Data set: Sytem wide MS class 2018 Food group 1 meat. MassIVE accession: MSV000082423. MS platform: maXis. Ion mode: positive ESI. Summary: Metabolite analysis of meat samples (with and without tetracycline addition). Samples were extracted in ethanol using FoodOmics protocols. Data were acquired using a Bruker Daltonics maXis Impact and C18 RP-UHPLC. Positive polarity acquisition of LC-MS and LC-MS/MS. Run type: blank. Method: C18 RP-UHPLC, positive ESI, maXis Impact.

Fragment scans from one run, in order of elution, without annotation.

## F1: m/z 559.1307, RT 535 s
(559.131, 100)
(559.412, 4)
(559.517, 3)

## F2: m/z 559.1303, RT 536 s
(158.963, 3)
(226.949, 3)
(559.130, 100)

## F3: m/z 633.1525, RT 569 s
(329.243, 5)
(633.152, 100)

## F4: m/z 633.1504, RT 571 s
(226.953, 3)
(633.150, 100)

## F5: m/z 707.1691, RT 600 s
(200.951, 1)
(707.169, 100)

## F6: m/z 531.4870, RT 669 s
(90.977, 4)
(152.964, 3)
(158.965, 13)
(200.952, 3)
(226.950, 5)
(531.486, 100)

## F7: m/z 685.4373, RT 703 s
(216.923, 1)
(685.437, 100)

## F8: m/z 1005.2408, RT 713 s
(216.921, 5)
(881.768, 5)
(1003.247, 100)
(1005.244, 68)
